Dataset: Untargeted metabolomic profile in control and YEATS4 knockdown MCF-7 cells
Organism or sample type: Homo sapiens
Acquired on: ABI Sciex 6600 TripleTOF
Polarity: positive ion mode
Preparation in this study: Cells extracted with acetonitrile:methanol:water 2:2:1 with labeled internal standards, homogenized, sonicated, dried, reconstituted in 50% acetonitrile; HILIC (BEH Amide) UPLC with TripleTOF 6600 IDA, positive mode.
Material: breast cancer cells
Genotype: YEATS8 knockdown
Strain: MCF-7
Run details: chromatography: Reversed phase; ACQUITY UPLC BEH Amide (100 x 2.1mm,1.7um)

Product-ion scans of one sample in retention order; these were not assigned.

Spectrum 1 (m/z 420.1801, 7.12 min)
m/z	height
60.896	50
85.104	50
91.888	100
97.032	151
104.109	999
109.076	50
125.004	50
136.065	50
140.102	50
141.060	50
149.032	50
159.079	50
176.893	50
179.051	50
184.078	100
190.791	50
254.970	50
258.119	473

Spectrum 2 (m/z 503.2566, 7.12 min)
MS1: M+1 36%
m/z	height
62.915	71
70.066	143
86.097	71
97.029	214
110.077	71
126.879	71
129.108	71
138.054	71
140.021	71
147.072	71
156.082	71
185.084	71
186.149	71
193.176	71
203.110	285
204.095	71
300.163	999
503.260	661

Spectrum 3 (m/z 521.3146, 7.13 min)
m/z	height
54.031	95
84.088	189
129.107	474
136.068	189
146.961	95
171.127	95
187.134	95
189.083	95
201.122	95
203.112	95
243.048	189
245.073	189
277.057	189
315.219	189
381.238	189
434.278	189
503.263	284
521.320	999

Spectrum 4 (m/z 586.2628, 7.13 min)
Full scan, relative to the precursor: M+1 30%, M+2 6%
m/z	height
180.094	999

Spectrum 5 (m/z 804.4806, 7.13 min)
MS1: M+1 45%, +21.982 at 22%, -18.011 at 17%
m/z	height
128.962	38
147.046	38
180.092	603
212.082	38
275.263	38
280.026	38
281.760	38
314.175	38
393.904	38
421.170	38
499.503	38
500.898	38
511.309	75
548.738	38
584.043	38
586.195	38
586.334	113
804.479	999

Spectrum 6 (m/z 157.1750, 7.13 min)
m/z	height
41.040	37
56.053	56
57.055	93
58.067	179
67.035	37
69.057	56
81.046	74
82.055	164
83.061	468
84.066	619
93.048	99
94.053	361
95.063	37
96.068	154
98.978	122
110.076	132
111.079	999
140.149	37

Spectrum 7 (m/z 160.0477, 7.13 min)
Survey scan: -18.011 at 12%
m/z	height
44.979	66
51.049	66
58.997	198
60.082	132
68.049	198
70.070	132
70.999	132
72.082	132
80.052	132
81.060	198
84.068	198
85.010	132
86.007	559
94.054	132
100.079	330
110.074	132
111.079	198
114.042	999

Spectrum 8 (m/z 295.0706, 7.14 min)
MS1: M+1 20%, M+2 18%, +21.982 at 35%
m/z	height
44.052	250
64.952	250
74.012	250
86.006	500
95.039	250
114.003	999
116.022	749
123.902	500
140.026	999
144.024	500
146.029	500
156.021	999
186.027	500
189.038	500
190.019	500
214.033	999
241.039	749
241.992	500

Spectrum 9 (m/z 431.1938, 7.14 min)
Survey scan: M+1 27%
m/z	height
60.058	153
70.065	999
84.045	153
112.088	153
122.075	153
148.069	153
155.083	306
156.068	153
175.127	229
187.075	153
194.100	153
245.124	153
256.129	153
259.096	306
272.157	153
284.129	306
287.148	153
431.198	442

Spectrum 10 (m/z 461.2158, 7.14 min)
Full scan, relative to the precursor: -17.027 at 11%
m/z	height
70.067	168
84.045	168
112.090	168
127.055	84
129.073	168
133.072	84
152.061	168
154.056	84
155.088	84
156.087	84
158.106	84
175.118	336
259.100	168
290.166	168
304.170	336
315.140	168
431.262	168
461.215	999

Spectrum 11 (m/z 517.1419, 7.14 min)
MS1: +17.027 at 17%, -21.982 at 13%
m/z	height
129.109	45
136.066	767
138.110	45
150.847	45
154.169	45
156.080	45
157.019	45
158.800	45
170.063	318
180.066	45
182.095	45
199.083	90
217.137	90
258.065	90
314.185	530
348.080	999
450.011	90
461.258	90

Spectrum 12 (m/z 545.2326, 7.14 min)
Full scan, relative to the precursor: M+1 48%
m/z	height
70.067	159
136.063	159
148.071	79
179.053	79
180.094	999
184.082	79
185.171	79
197.140	79
214.906	79
216.855	79
217.122	159
217.244	79
219.150	79
238.081	79
266.103	79
348.082	318
527.107	238
527.232	159

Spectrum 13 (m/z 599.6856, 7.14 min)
m/z	height
153.025	200
155.085	200
161.889	200
171.082	200
180.098	200
183.155	599
193.871	200
196.860	200
197.802	200
199.152	200
223.117	400
226.150	400
308.344	400
314.190	400
478.210	400
545.324	999
587.830	400
595.408	400

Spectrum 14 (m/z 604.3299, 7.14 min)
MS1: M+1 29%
m/z	height
70.066	22
201.127	11
203.105	11
226.099	11
231.248	11
240.087	11
255.156	22
274.974	11
280.707	11
281.727	11
284.041	11
285.034	11
401.221	22
524.335	22
586.339	22
599.699	22
602.452	22
604.330	999

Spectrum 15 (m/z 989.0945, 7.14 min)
m/z	height
86.097	376
268.166	250
275.917	250
286.189	250
343.202	376
344.215	250
442.285	250
580.276	250
604.334	999
665.156	376
702.417	250
737.357	250
843.104	250
851.408	250
931.984	250
932.473	250
980.470	250
989.083	250

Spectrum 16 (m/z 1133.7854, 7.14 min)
m/z	height
261.104	200
270.179	200
272.169	999
273.162	200
275.035	200
292.072	200
470.250	599
488.263	400
497.291	999
568.334	799
569.340	599
700.384	400
989.070	400
989.287	599
989.521	400
1033.599	400
1131.359	400
1131.638	400

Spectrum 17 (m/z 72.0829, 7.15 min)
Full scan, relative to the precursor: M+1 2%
m/z	height
40.905	214
42.036	999
42.940	214
44.051	214
44.580	250
45.021	214
45.982	214
47.002	214
47.115	250
47.947	214
49.837	250
53.165	250
56.051	500
57.063	250
59.070	250
62.513	250
63.713	250
72.084	749

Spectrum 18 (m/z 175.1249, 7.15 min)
m/z	height
43.029	24
60.057	146
70.066	999
72.083	41
84.085	24
98.066	24
101.019	33
102.040	24
116.072	41
130.100	24

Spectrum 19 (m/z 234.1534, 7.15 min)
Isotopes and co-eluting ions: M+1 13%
m/z	height
45.032	101
55.057	67
60.045	67
70.067	135
80.048	67
83.051	135
84.084	999
101.060	67
110.075	67
111.046	316
123.060	637
146.088	67
151.865	210
155.072	379
173.085	214
179.873	67
207.885	67
217.109	101

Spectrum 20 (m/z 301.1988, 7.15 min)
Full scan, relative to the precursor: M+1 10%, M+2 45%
m/z	height
46.064	92
56.049	92
69.027	92
70.066	519
72.089	92
77.110	92
84.084	999
89.040	92
91.964	92
98.063	183
101.109	92
107.053	92
110.093	92
129.105	275
173.100	183
195.121	366
213.141	183
255.122	275

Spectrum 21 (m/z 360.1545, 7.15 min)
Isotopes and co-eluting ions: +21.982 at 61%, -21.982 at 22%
m/z	height
70.067	999
76.041	180
84.045	180
85.028	180
102.060	180
116.075	361
118.076	180
125.007	180
130.107	180
148.120	180
173.098	180
185.102	271
196.068	180
199.081	180
210.968	180
217.093	180
237.104	180
245.123	451

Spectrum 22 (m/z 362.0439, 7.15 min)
m/z	height
104.112	500
108.047	500
126.056	500
129.100	749
130.105	250
136.061	250
147.082	999
150.058	250
152.040	250
166.067	250
167.043	250
191.078	500
200.929	500
204.139	749
245.125	500
297.103	749
305.197	500
344.092	500

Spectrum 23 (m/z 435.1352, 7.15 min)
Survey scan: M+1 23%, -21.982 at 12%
m/z	height
60.044	266
68.019	266
70.066	266
76.027	266
84.046	266
110.074	266
128.038	400
162.037	266
168.075	266
179.056	999
203.106	400
206.025	266
231.107	266
233.070	266
248.038	266
259.104	266
308.106	400
394.041	400

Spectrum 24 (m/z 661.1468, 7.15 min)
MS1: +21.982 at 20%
m/z	height
123.060	818
136.073	188
150.869	63
155.156	63
168.042	63
179.056	126
201.088	63
205.068	63
209.267	63
247.107	188
262.160	126
275.734	126
308.099	126
343.133	126
348.084	999
415.044	251
425.061	126
539.095	188

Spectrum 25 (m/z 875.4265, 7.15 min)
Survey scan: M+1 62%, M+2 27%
m/z	height
153.853	43
192.242	43
193.172	43
205.193	43
246.990	43
249.790	43
267.813	43
272.006	43
319.742	43
320.868	43
334.190	43
342.311	43
348.095	43
374.015	43
415.055	87
417.288	87
661.366	372
875.428	999

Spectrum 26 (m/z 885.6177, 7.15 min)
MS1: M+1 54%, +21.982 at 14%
m/z	height
89.110	36
172.059	36
184.080	36
208.037	36
220.913	36
223.076	36
267.236	36
282.978	36
284.131	36
289.151	36
325.178	36
341.672	36
344.050	36
345.057	36
379.980	36
875.436	108
875.839	72
885.611	999

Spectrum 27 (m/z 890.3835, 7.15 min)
m/z	height
217.089	179
218.125	179
221.279	179
247.085	179
249.828	179
254.947	179
280.831	179
286.188	179
298.279	179
303.222	179
325.185	179
327.178	179
513.326	357
586.984	357
850.734	357
851.399	357
885.620	999
885.979	357

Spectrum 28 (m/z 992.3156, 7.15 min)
m/z	height
86.098	324
155.085	324
272.161	999
273.176	324
356.271	324
371.169	486
389.168	324
451.249	324
470.249	810
471.243	324
488.262	648
489.260	324
497.291	810
498.303	324
525.832	324
568.323	486
699.376	324
778.166	324

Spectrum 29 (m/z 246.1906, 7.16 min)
m/z	height
46.071	79
60.092	159
61.012	79
75.056	159
84.081	999
86.100	317
87.058	159
102.092	159
103.013	159
112.084	159
130.088	691
135.062	159
136.066	159
141.107	238
143.124	159
152.068	159
187.115	159
189.174	159

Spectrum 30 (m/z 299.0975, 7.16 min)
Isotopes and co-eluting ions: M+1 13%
m/z	height
46.993	500
60.045	500
65.067	500
68.059	500
84.048	999
85.028	500
98.973	500
102.065	500
104.892	500
111.027	500
118.921	500
124.040	500
130.102	500
135.034	500
136.936	999
152.034	999
190.925	999
236.101	999

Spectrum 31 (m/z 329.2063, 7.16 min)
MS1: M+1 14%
m/z	height
60.058	173
70.066	999
98.985	783
114.104	104
116.070	173
127.087	481
130.100	139
140.087	104
152.087	104
155.083	363
158.097	173
175.125	586
212.152	104
215.120	139
250.175	104
255.158	139
312.180	139
329.204	418

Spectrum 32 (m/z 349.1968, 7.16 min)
m/z	height
60.044	40
70.065	40
97.033	92
98.033	52
98.988	30
113.074	30
115.090	40
119.034	30
130.056	40
136.063	999
137.070	783
142.037	50
147.084	50
170.028	40
203.112	40
227.123	102
245.137	50
262.156	181

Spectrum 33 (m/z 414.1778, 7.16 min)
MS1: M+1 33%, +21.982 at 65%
m/z	height
85.028	400
106.058	400
110.072	400
127.042	400
129.113	200
130.033	200
136.066	999
137.066	799
142.032	200
143.039	200
144.069	200
145.052	400
156.082	599
186.082	400
246.103	599
262.156	799
264.126	599
349.200	400

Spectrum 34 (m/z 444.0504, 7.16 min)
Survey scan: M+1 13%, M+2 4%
m/z	height
72.083	20
97.031	45
152.059	999

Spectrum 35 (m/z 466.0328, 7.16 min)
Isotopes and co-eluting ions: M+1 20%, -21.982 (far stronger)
m/z	height
57.039	131
97.028	393
110.040	262
114.118	131
116.116	131
120.054	131
123.063	262
126.059	393
126.978	131
133.065	131
143.119	393
152.061	999
174.046	524
198.986	262
200.935	737
245.115	262
296.972	393
448.206	262

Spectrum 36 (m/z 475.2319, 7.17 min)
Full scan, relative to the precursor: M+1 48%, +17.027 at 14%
m/z	height
70.066	400
84.046	400
112.090	600
116.084	400
132.943	200
144.934	200
175.125	600
199.114	400
209.761	400
227.116	400
259.091	400
269.133	400
277.115	400
287.138	400
288.074	400
304.170	799
311.061	400
374.167	999

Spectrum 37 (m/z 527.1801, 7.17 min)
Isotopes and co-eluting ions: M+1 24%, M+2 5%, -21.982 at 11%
m/z	height
70.069	10
192.100	10
213.094	10
226.132	10
230.129	10
344.157	5
347.104	62
348.022	5
351.989	5
356.953	5
358.146	10
359.384	5
365.140	10
388.248	10
412.246	10
475.215	10
525.552	10
527.183	999

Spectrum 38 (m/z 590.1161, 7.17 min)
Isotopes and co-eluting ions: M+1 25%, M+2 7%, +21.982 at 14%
m/z	height
97.031	21
152.061	999
296.094	21
317.156	29
364.077	21
443.094	21
444.047	535
461.100	36
527.174	116
572.129	64
573.118	21

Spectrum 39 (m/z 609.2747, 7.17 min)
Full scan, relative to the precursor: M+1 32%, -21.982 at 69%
m/z	height
152.059	266
162.014	35
167.021	35
170.900	35
179.058	35
186.082	70
186.967	35
187.094	35
204.095	105
213.170	70
308.104	105
338.130	70
394.699	70
444.059	227
572.146	70
590.132	176
590.319	70
609.283	999

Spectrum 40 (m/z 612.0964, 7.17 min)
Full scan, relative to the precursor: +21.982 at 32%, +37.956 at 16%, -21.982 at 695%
m/z	height
174.043	340
200.939	136
243.055	136
275.023	136
281.060	136
296.965	204
305.026	136
314.980	404
318.060	136
355.070	136
356.077	136
357.080	204
421.116	204
459.020	136
466.023	999
475.108	136
529.897	204
609.266	340

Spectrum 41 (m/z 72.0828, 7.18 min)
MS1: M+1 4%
m/z	height
40.023	428
40.455	500
40.950	428
41.912	428
42.036	999
47.987	428
48.986	428
53.263	428
54.043	428
54.588	428
55.568	428
55.809	428
56.051	500
56.193	500
56.597	428
57.055	999
57.271	428
57.457	428

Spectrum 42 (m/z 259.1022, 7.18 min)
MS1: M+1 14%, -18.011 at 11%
m/z	height
58.996	99
61.088	99
66.966	99
71.052	99
72.077	99
84.047	297
86.098	198
87.102	198
95.063	99
104.113	396
105.112	999
125.003	714
126.009	297
130.053	297
167.076	198
171.995	198
184.082	198
185.083	396

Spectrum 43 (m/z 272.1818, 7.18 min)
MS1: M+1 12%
m/z	height
60.057	123
70.066	999
72.080	123
75.027	92
83.092	61
98.059	123
100.076	61
105.115	61
112.094	123
115.087	61
116.075	308
125.003	61
151.056	92
158.099	92
175.120	176
181.993	92
213.136	123
255.154	123

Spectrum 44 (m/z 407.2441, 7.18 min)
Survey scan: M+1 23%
m/z	height
70.069	477
84.081	477
98.072	119
99.054	238
101.963	119
116.077	238
123.057	238
126.059	596
130.057	238
136.066	238
147.093	238
150.063	238
167.123	238
195.115	650
213.132	729
292.178	238
310.188	999
407.242	477

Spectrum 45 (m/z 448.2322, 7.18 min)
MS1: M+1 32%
m/z	height
115.090	107
140.043	54
147.079	107
149.025	107
158.046	54
170.067	54
180.062	54
189.039	54
191.073	107
203.087	107
241.138	107
255.123	107
258.164	107
373.206	107
404.205	107
413.177	107
431.192	161
448.230	999

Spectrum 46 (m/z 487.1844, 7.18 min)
m/z	height
70.065	500
123.053	500
129.102	500
143.030	250
145.053	250
151.063	250
184.086	500
237.150	500
243.095	500
326.193	500
329.169	500
358.136	500
372.205	500
386.034	500
395.217	500
416.251	749
448.224	999
469.260	500

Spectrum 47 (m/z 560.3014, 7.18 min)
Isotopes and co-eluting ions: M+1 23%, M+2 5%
m/z	height
70.069	8
112.091	5
116.074	5
136.065	5
145.053	10
163.064	10
175.120	8
224.115	5
299.996	8
356.200	5
396.976	5
399.222	13
416.242	5
525.272	8
542.299	10
543.288	10
558.563	8
560.305	999

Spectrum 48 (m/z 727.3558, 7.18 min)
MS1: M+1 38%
m/z	height
139.841	29
182.181	29
184.079	29
193.204	29
194.872	29
195.249	29
223.091	59
225.033	29
249.160	29
259.822	29
297.167	29
302.139	29
304.327	29
306.112	29
327.967	29
426.216	147
560.295	999
727.366	775

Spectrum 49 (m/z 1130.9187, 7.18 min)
m/z	height
70.069	75
226.126	187
272.171	999
273.181	75
371.175	112
389.177	112
470.241	580
471.260	112
488.263	592
489.261	150
497.292	419
498.292	150
568.341	986
569.330	512
699.392	112
727.348	238
812.485	112
927.493	112

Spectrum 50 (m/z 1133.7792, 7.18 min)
m/z	height
118.090	93
226.129	230
272.174	999
273.178	124
371.167	155
389.194	93
470.247	414
488.263	542
497.289	732
498.301	447
568.334	879
569.340	246
699.385	228
1131.213	594
1131.355	988
1131.501	667
1131.619	676
1131.780	280

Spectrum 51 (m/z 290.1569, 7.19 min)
m/z	height
58.066	67
60.058	67
70.065	700
71.052	67
72.083	999
75.019	67
79.089	67
83.064	67
84.049	134
88.042	67
97.033	134
112.085	134
129.105	134
141.056	134
170.070	134
175.127	134
187.036	134
230.125	134

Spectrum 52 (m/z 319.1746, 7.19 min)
m/z	height
53.039	50
70.066	50
81.037	50
84.084	267
88.041	50
108.047	50
109.030	50
126.058	999
129.109	143
130.089	124
138.067	74
144.069	74
147.118	99
150.061	330
168.073	346
204.139	74
206.027	547
248.043	124

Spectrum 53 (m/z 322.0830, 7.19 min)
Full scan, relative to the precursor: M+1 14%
m/z	height
56.051	102
84.046	185
90.039	68
109.077	102
119.930	68
124.981	68
126.061	68
130.051	102
131.048	68
147.955	235
154.077	102
155.088	965
156.091	170
181.069	999
182.074	170
234.995	102
247.048	102
256.109	170

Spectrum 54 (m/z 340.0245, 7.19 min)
m/z	height
72.085	69
73.086	69
84.046	103
110.078	69
113.026	69
123.057	416
124.046	69
130.052	69
131.050	172
136.068	172
136.935	999
145.073	103
155.087	137
156.087	172
181.063	220
182.063	245
196.957	486
257.095	103

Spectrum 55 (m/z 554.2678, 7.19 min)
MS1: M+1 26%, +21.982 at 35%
m/z	height
64.961	22
70.067	88
84.045	44
116.072	88
177.041	44
195.119	66
196.955	44
213.125	413
245.093	44
248.099	44
302.295	44
310.185	999
324.127	66
342.148	44
363.094	44
367.203	44
421.185	44
439.213	44

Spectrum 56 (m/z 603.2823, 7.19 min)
m/z	height
132.044	23
147.120	23
156.086	23
213.129	23
214.080	46
225.094	23
259.102	114
278.922	23
284.060	23
291.129	23
310.187	126
327.135	999
344.165	46
345.139	76
359.203	102
375.166	46
456.174	96
585.226	99

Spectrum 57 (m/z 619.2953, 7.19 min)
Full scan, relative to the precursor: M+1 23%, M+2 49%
m/z	height
157.928	44
172.943	44
190.079	44
199.073	44
210.226	44
211.816	44
216.135	44
229.080	44
233.747	44
327.135	219
359.211	88
391.198	88
420.906	88
489.214	88
585.226	88
603.242	218
617.376	88
619.291	999

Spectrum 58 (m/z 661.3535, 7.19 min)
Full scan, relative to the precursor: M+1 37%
m/z	height
123.060	61
136.066	49
167.100	12
182.856	12
209.103	12
234.099	24
247.106	24
266.011	24
343.136	24
348.085	49
415.047	49
425.047	24
428.046	24
521.080	24
619.281	61
643.373	24
659.330	24
661.345	999

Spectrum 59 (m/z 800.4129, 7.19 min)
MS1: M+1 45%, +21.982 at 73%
m/z	height
167.949	46
179.154	46
204.089	46
232.029	46
264.142	46
264.779	46
270.075	46
289.764	46
311.917	46
313.792	46
316.166	139
343.168	46
378.987	92
387.206	139
457.258	92
485.252	365
661.348	398
800.419	999

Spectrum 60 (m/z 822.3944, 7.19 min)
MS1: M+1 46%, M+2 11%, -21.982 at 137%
m/z	height
135.857	41
184.941	41
223.083	41
285.801	41
302.076	41
308.107	41
316.149	41
368.999	41
373.024	41
378.139	41
417.011	41
419.736	41
485.258	82
550.848	82
779.560	82
800.177	82
800.439	123
822.393	999
